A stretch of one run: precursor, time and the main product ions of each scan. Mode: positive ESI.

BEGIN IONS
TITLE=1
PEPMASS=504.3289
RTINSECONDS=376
89.0577 2
99.1190 1
102.0603 1
133.0848 2
144.0762 1
166.0908 2
177.1157 1
188.1075 2
199.0896 1
205.1074 1
210.1182 1
232.1271 1
333.1854 1
501.3250 2
501.3761 1
501.8203 2
502.3686 2
504.3273 100
END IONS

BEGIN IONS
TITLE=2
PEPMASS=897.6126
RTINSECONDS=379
83.0813 5
124.0257 4
161.0624 3
265.1607 4
267.1317 4
293.1359 3
368.1507 4
423.2143 3
428.1421 3
571.6542 4
573.3542 3
612.1543 3
654.4187 3
736.0373 3
809.5564 4
865.5366 3
893.7063 3
897.6170 100
END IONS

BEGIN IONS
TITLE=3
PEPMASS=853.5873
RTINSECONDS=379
89.0587 1
152.0322 2
200.8630 1
212.9151 2
245.9356 2
246.9170 4
248.9181 2
360.9515 1
543.9597 2
544.9714 1
675.9774 4
808.0038 15
808.0604 3
809.0004 3
809.5717 2
849.6396 2
850.6370 2
853.5870 100
END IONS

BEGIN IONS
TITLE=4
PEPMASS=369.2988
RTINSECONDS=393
120.0492 7
128.1068 7
151.1141 11
163.1463 7
232.1929 10
334.2114 6
369.2982 100
END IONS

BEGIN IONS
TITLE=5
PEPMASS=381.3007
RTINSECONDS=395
81.0345 14
83.0486 24
84.0913 14
91.0546 14
95.0858 15
119.0860 26
123.0432 14
131.0874 15
133.1014 20
135.1177 23
137.1390 21
159.1147 47
174.1262 17
225.1830 15
247.2504 18
285.2520 36
303.2699 100
321.2776 23
END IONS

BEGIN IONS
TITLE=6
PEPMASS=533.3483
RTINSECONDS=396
85.1012 2
89.0586 5
117.0919 1
124.0810 1
133.0824 4
144.0771 2
166.0915 3
177.1107 3
188.1035 3
210.1120 1
254.1353 1
419.2159 1
522.3557 1
525.2990 1
530.3393 1
530.8420 1
531.7139 1
533.3476 100
END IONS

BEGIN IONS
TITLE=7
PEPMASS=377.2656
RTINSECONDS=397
87.0457 11
125.0183 11
281.1393 6
289.1924 4
375.1948 8
377.2662 100
END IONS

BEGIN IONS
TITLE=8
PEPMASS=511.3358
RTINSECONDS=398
85.1013 1
89.0604 4
113.1348 1
133.0875 2
144.0771 2
166.0904 3
177.1132 2
186.1193 1
188.1031 1
265.1457 1
334.1913 1
481.2855 1
508.3383 2
511.3362 100
END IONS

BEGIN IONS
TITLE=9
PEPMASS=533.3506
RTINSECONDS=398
135.0115 10
167.0115 13
179.1013 11
207.0074 10
247.1499 8
252.0398 9
282.2827 10
291.1172 11
294.0556 10
294.8574 9
295.2466 20
346.2777 10
421.2382 9
433.9614 21
467.7967 10
501.3959 14
531.4788 9
533.3505 100
END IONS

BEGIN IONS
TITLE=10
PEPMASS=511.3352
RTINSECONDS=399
87.0545 5
121.0613 5
123.0409 4
134.9953 4
181.0840 5
210.1188 10
231.0505 5
231.1757 3
237.0470 6
296.1644 3
305.2918 4
377.2151 4
380.9875 3
471.3592 4
481.2580 4
493.8021 4
497.2964 4
511.3353 100
END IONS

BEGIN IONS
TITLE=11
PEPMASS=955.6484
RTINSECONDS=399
82.9438 2
93.0683 2
97.0652 2
127.1480 2
137.0764 2
219.9448 1
259.9351 1
286.9924 2
375.1998 3
398.9732 2
403.2122 2
405.0784 2
489.3153 2
511.3460 2
629.7649 2
951.6818 10
952.6520 4
955.6538 100
END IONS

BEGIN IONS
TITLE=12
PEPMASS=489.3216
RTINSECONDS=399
80.0566 1
89.0612 3
122.0671 1
133.0873 2
144.0764 1
166.0900 3
177.1047 1
210.1183 1
235.0944 1
333.1891 1
373.7133 1
377.2150 1
444.1627 1
486.3215 1
486.3644 1
487.3213 1
487.3554 1
489.3229 100
END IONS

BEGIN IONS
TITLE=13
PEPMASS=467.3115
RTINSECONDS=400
82.9457 2
85.1018 2
89.0604 5
126.0252 2
152.0349 2
164.1057 2
165.0871 2
166.0842 3
177.1140 2
186.1382 2
188.0942 2
221.1365 2
251.0847 6
319.2673 2
428.3504 4
464.3096 2
465.2430 2
467.3089 100
END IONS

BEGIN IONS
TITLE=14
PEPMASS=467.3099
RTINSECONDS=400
85.1010 1
87.0490 1
89.0575 2
100.1160 1
102.0667 1
133.0842 1
134.0919 1
142.0942 1
155.0994 1
166.0912 2
174.1033 1
188.1029 2
221.1420 1
351.2023 1
428.3582 4
456.8229 1
464.3009 2
467.3092 100
END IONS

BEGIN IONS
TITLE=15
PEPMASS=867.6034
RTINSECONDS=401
91.0802 1
101.0759 1
299.2928 1
365.3026 1
476.3965 1
625.3922 1
863.6467 4
864.6430 1
865.6509 1
867.6008 100
END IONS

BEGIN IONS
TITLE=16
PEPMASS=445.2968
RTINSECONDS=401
80.0514 4
83.0846 3
87.0483 5
89.0592 7
100.9901 3
102.0693 8
165.0867 3
185.1436 4
221.1431 4
259.2033 3
340.7077 2
341.7832 2
361.3026 2
381.9269 3
382.7682 3
411.3473 3
442.7875 3
445.2961 100
END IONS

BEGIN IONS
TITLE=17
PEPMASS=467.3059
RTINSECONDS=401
89.0605 5
108.0390 4
109.0214 6
118.9185 4
121.0461 4
129.0641 5
141.0598 5
172.0647 5
173.1338 4
188.0897 4
209.0747 4
212.0227 5
231.1362 5
294.8921 6
428.3475 4
464.2733 4
464.3091 6
467.3096 100
END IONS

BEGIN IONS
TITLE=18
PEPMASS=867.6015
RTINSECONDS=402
137.0578 1
221.1270 1
699.3250 1
823.5290 1
846.6193 1
847.6257 1
863.6135 1
863.6502 1
864.6123 1
864.6532 1
865.6389 1
867.6022 100
END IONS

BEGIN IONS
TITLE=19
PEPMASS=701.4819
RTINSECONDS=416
121.1022 8
135.1248 17
149.1291 11
163.1438 11
170.1123 10
231.1609 8
245.1532 9
260.1924 14
303.0810 9
355.3184 13
374.8407 9
384.3062 10
405.1501 14
432.2586 10
468.2518 11
623.1865 12
663.0992 9
701.4794 100
END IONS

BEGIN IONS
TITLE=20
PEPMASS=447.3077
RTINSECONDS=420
82.0701 6
107.0790 9
126.0997 6
127.0492 6
135.0438 14
153.9856 12
157.0841 7
159.0926 9
165.0962 5
168.0360 7
271.1186 11
361.2155 12
368.3441 9
389.3373 5
419.3600 6
427.3701 8
447.3050 100
END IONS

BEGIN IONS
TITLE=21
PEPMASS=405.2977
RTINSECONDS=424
107.0878 10
117.0343 12
118.9841 5
135.1151 7
163.0081 11
165.1280 5
197.0712 5
217.1008 9
259.1638 4
287.1380 8
329.1571 8
403.2485 9
403.3178 13
405.2999 100
END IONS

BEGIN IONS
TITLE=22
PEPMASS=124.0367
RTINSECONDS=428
84.0465 35
124.0368 100
END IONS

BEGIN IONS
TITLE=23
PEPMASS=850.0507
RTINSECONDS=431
119.0870 7
131.0831 7
241.9451 7
243.9342 10
245.9401 20
369.1477 8
431.9462 7
563.9736 13
655.9720 7
659.6053 8
675.9803 9
693.9869 7
695.9988 7
808.0052 100
809.0176 20
811.9473 12
817.1464 7
850.0519 15
END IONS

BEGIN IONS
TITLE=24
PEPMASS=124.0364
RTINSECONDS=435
107.0868 100
115.9634 91
END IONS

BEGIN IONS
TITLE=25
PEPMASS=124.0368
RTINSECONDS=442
83.0588 35
124.0357 100
END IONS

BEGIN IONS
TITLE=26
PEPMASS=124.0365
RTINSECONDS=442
122.8255 5
123.0892 12
123.6806 12
124.0350 42
124.0867 100
END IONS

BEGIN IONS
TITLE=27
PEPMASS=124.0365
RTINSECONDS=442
123.1034 6
123.9681 5
124.0347 14
124.0864 100
END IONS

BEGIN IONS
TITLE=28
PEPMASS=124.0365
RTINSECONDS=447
83.0614 22
124.0396 100
END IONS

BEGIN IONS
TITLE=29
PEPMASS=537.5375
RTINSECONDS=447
181.0790 3
254.2503 6
281.2962 38
282.2341 3
282.2796 92
283.2811 14
299.3056 100
300.3128 15
327.3398 3
363.1898 3
387.2461 3
447.3657 2
451.3350 2
460.2130 3
504.8799 3
537.5366 95
END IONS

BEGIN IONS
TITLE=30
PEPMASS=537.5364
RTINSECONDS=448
163.0679 2
181.0822 2
271.2702 3
281.2931 29
282.2793 75
283.2839 14
299.3052 57
299.3469 3
299.6741 2
300.3103 12
301.3067 2
303.8446 2
310.2978 3
327.3366 2
485.8753 2
535.2723 2
535.3981 2
537.5382 100
END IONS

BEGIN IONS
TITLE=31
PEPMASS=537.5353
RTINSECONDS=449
254.2488 3
281.2938 48
282.2801 100
283.0420 3
283.2841 22
299.2578 4
299.3062 87
300.3062 13
519.5188 3
520.5237 3
537.5385 91
END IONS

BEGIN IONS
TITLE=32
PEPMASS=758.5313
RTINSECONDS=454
86.0605 20
88.0750 9
93.0710 4
95.0815 5
133.1032 4
142.0871 6
299.2568 47
300.2700 8
322.2640 5
362.3046 100
363.3110 35
364.3113 5
380.3160 5
460.2733 7
460.2892 9
482.2883 6
740.5233 14
758.5345 50
END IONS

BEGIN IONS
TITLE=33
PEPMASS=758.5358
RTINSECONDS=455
86.0609 5
123.0936 4
128.0693 5
137.1355 5
142.0879 7
163.1484 4
280.2488 4
299.2583 19
339.3170 4
362.3040 100
363.3069 23
380.3065 7
460.2835 12
739.4218 4
740.5195 8
742.4732 4
755.5398 5
758.5364 82
END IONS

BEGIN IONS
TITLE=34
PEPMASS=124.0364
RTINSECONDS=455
83.0605 30
113.9592 30
124.0391 100
END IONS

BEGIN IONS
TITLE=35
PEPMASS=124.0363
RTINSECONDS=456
82.0653 24
124.0340 100
END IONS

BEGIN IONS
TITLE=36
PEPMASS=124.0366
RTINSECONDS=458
115.9651 100
END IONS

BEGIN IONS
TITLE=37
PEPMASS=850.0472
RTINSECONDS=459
97.0633 4
137.0618 5
159.0816 6
185.9486 5
243.9440 9
245.9428 14
271.9354 4
385.1812 5
449.9745 5
451.9447 7
523.5210 5
523.9609 5
655.9808 8
675.9926 4
693.9815 5
807.8980 5
808.0026 100
809.0154 19
END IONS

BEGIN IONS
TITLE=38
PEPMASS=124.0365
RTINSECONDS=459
84.0528 22
124.0362 100
END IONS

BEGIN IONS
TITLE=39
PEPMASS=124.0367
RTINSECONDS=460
83.0624 25
124.0366 100
END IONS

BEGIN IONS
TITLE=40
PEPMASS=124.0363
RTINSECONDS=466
100.0027 10
124.0374 100
END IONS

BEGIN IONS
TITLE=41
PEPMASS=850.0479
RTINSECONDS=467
110.0768 7
223.9373 6
234.9831 7
293.2186 7
299.9302 8
304.3007 5
381.2223 6
447.4578 7
449.2671 6
471.9680 6
531.2922 6
573.3138 7
675.9843 16
808.0051 100
808.9981 33
809.9856 6
813.3632 7
850.0386 27
END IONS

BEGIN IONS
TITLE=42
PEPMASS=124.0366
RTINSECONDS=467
83.0586 100
END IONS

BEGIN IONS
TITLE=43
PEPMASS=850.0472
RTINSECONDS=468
185.9501 7
236.9583 11
245.9374 10
246.9221 12
248.9122 9
263.9474 7
339.9369 8
473.2433 9
516.4871 8
541.9757 9
563.9677 11
584.0207 8
597.0836 10
675.9855 8
807.8677 8
807.9990 100
809.0016 22
850.0374 17
END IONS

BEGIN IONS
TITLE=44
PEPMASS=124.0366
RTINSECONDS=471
84.0542 11
107.0773 14
124.0372 100
END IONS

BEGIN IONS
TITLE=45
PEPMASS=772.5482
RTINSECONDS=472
86.0603 8
128.0713 3
142.0835 4
185.9473 3
311.2521 3
313.2739 32
314.2793 6
362.3055 100
363.3043 19
364.3212 3
380.3153 4
460.2789 8
693.9879 3
754.5340 5
755.5458 3
769.6667 5
770.6735 5
772.5501 83
END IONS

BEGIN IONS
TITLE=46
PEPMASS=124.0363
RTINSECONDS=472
79.0510 29
97.0296 35
124.0369 100
END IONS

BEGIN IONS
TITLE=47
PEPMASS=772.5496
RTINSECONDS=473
86.0602 5
101.0704 3
128.0713 4
142.0827 6
184.0723 4
304.2617 4
313.2732 26
314.2744 8
362.3055 100
363.3102 18
364.3078 4
380.3194 11
381.3184 5
460.2751 5
754.5439 8
755.5349 3
770.6794 3
772.5502 93
END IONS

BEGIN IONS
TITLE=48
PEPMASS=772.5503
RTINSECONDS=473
86.0607 6
128.0683 6
142.0856 8
215.9986 3
229.0052 3
304.2607 3
313.2706 16
314.2825 7
320.2945 3
362.3047 100
363.3095 22
364.3134 3
380.3159 5
460.2829 9
461.2708 3
693.9991 3
755.5356 3
772.5511 62
END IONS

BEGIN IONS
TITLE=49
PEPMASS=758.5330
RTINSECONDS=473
86.0588 58
205.1679 17
215.1406 13
225.2176 15
231.0360 14
266.1036 13
299.2613 92
300.2623 48
324.1402 14
338.2739 14
362.3073 32
363.3121 55
440.2767 37
464.2762 14
465.2780 15
482.2929 61
483.2812 27
758.5298 100
END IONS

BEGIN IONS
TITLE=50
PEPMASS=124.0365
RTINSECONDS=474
123.0869 12
124.0365 29
124.0871 100
END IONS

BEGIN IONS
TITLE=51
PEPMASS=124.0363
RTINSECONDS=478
83.0603 41
84.0568 43
124.0384 100
END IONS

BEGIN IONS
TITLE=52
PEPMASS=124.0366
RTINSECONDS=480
123.0817 15
124.0357 6
124.0854 100
END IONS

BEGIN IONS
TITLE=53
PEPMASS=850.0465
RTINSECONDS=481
123.1134 5
139.0506 5
184.0749 4
207.0892 4
233.9838 5
236.9629 7
240.1741 5
245.9733 4
269.8180 4
338.2021 6
348.9431 4
518.3123 5
544.3840 4
655.9722 9
661.6055 5
675.9871 14
808.0020 100
809.0262 12
END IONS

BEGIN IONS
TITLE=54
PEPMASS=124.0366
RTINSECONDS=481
97.0101 28
124.0355 100
END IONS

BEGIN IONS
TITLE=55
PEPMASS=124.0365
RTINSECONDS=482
83.0595 48
98.0084 73
124.0359 100
END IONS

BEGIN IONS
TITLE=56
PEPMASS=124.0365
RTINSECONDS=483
123.0899 7
123.1190 4
124.0378 22
124.0863 100
END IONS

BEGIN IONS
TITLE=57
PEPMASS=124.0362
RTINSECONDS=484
83.0608 19
124.0375 100
END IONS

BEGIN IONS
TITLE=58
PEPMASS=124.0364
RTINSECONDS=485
84.0564 19
94.0666 11
96.0458 15
106.0645 16
107.0614 19
124.0381 100
END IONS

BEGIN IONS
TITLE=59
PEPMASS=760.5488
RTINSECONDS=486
86.0608 18
268.2602 12
299.2606 59
300.2577 17
303.2666 6
364.3202 36
365.3227 14
382.3264 18
422.2731 5
423.2751 5
440.2790 100
441.2796 27
462.2654 5
464.2859 9
482.2908 28
483.3019 10
742.5403 7
760.5501 71
END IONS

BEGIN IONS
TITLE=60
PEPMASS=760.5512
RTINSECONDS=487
86.0597 35
184.0386 7
299.2571 86
300.2620 14
303.2661 8
364.3182 48
365.3238 11
379.2237 8
382.3363 12
422.2695 11
423.2722 11
440.2799 92
441.2888 28
462.2981 11
482.2861 69
483.2911 22
742.5366 16
760.5511 100
END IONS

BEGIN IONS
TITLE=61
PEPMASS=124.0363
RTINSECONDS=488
83.0600 57
93.9573 59
115.9628 100
END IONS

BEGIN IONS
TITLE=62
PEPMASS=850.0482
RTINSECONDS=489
152.9659 5
154.9955 6
185.9584 5
212.9126 12
256.9704 6
267.1219 5
305.1464 7
327.1352 5
341.1501 7
358.3790 6
563.9629 10
655.9816 10
684.6450 5
695.9844 5
714.4272 5
807.9992 100
809.0005 33
850.0391 6
END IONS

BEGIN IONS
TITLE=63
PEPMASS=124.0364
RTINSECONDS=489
83.0609 100
124.0375 96
END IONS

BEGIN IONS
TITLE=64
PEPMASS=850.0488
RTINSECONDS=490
108.0894 5
138.0553 5
147.0578 5
182.9677 6
245.9339 13
246.9259 5
264.9243 7
299.9330 7
359.9533 7
503.2652 5
662.6105 5
675.9904 13
693.9978 6
808.0041 100
808.9957 21
809.0616 5
846.7285 5
850.0492 6
END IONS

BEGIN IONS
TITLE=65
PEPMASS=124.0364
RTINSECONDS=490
123.0908 20
123.1152 9
123.9478 5
124.0397 13
124.0561 23
124.0846 100
END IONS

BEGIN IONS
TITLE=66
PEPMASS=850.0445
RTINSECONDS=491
155.1730 5
220.9583 6
245.9371 5
246.9194 14
247.9369 10
260.1659 9
290.9385 6
327.1406 5
433.9372 7
675.9763 18
707.5683 5
736.4711 6
790.9869 5
807.9360 5
808.0012 100
809.0050 13
809.9987 6
850.0392 12
END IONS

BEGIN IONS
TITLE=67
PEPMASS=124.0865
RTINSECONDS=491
83.0531 3
124.0860 100
END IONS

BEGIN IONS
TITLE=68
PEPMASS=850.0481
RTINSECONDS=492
185.9480 5
212.9197 11
227.9286 6
243.9359 5
245.9367 16
246.9210 5
258.9639 6
319.9266 4
523.9512 4
543.9883 4
563.9647 4
583.9761 6
591.0911 5
675.9782 19
694.0016 9
808.0051 100
808.9885 17
850.0552 12
END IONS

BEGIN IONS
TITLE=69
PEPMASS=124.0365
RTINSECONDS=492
115.9608 33
124.0375 100
END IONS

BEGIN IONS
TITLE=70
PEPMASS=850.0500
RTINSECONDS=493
95.0853 5
123.0418 7
149.0957 5
183.9529 6
237.1156 6
243.9461 8
245.9327 7
246.9245 6
269.0404 6
299.9247 7
441.9855 6
451.9563 9
675.9844 9
695.9847 9
808.0018 100
808.0747 10
808.9976 29
850.0486 14
END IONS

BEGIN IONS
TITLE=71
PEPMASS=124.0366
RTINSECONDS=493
97.0412 32
124.0343 100
END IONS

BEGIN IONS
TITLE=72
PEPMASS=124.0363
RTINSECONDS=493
83.0599 11
124.0359 100
END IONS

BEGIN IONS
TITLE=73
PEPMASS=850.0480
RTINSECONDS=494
184.0887 7
243.9317 7
246.9316 14
253.9999 7
299.9258 7
352.1968 8
427.7751 8
523.9507 8
543.9501 7
563.9621 10
583.9748 11
675.9927 21
693.9885 10
808.0000 100
809.0035 21
810.0099 9
848.5472 9
850.0533 10
END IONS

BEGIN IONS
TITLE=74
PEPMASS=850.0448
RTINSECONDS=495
128.0793 7
226.1513 6
229.9161 7
245.9367 9
246.9211 10
299.2809 7
319.9265 11
352.2551 6
523.9385 6
661.5904 7
675.9707 18
807.9285 12
808.0046 100
808.9930 20
810.0264 6
847.5509 7
847.5817 8
850.0420 14
END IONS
